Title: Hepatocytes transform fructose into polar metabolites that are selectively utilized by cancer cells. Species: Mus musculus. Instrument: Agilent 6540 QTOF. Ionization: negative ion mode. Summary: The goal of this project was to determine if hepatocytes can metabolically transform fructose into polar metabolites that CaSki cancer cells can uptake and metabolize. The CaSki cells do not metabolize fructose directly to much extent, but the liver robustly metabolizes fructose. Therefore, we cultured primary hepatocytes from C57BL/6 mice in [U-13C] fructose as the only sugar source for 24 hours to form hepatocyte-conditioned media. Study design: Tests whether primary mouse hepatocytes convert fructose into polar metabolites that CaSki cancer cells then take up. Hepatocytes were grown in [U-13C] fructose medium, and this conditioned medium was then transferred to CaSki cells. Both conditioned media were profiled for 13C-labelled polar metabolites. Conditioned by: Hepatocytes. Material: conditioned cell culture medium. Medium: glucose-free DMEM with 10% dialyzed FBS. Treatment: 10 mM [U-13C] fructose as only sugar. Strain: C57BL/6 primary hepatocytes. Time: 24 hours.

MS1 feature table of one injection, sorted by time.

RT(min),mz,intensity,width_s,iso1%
15.86,268.997,2.0e3,22,-
15.86,388.978,1.1e3,13,-
15.87,241.001,8.2e2,14,-
15.89,180.994,7.4e2,19,-
15.91,196.940,1.4e3,11,-
15.91,252.939,9.3e2,18,-
15.91,252.998,6.3e2,9,-
15.92,149.012,8.1e2,17,-
15.92,220.924,5.8e2,10,-
15.94,194.929,1.3e3,13,-
15.94,374.877,7.3e2,8,-
15.94,579.802,6.6e2,25,-
15.94,98.967,6.0e2,11,-
15.96,550.842,8.0e2,16,-
15.96,288.903,6.1e2,11,-
15.97,346.864,7.3e2,8,-
15.97,936.876,5.9e2,49,-
15.99,90.972,7.8e2,26,-
16.01,245.884,8.3e2,35,-
16.01,488.968,7.7e2,46,-
16.01,105.967,6.5e2,5,-
16.02,194.931,1.2e3,19,-
16.02,171.001,6.7e2,9,-
16.06,196.942,1.6e3,14,-
16.06,194.987,1.1e3,8,-
16.06,252.937,9.0e2,6,-
16.06,528.889,6.1e2,37,-
16.07,403.839,1.6e3,19,-
16.09,352.933,1.3e3,11,-
16.09,178.012,7.1e2,5,-
16.11,191.134,1.6e3,10,-
16.11,128.037,9.8e2,40,-
16.11,430.290,8.6e2,36,-
16.11,703.637,6.6e2,26,-
16.11,194.870,5.7e2,20,-
16.12,230.990,1.3e3,33,-
16.12,351.930,1.3e3,29,-
16.12,280.988,8.9e2,9,-
16.12,281.938,6.9e2,23,-
16.14,448.889,1.0e3,8,-
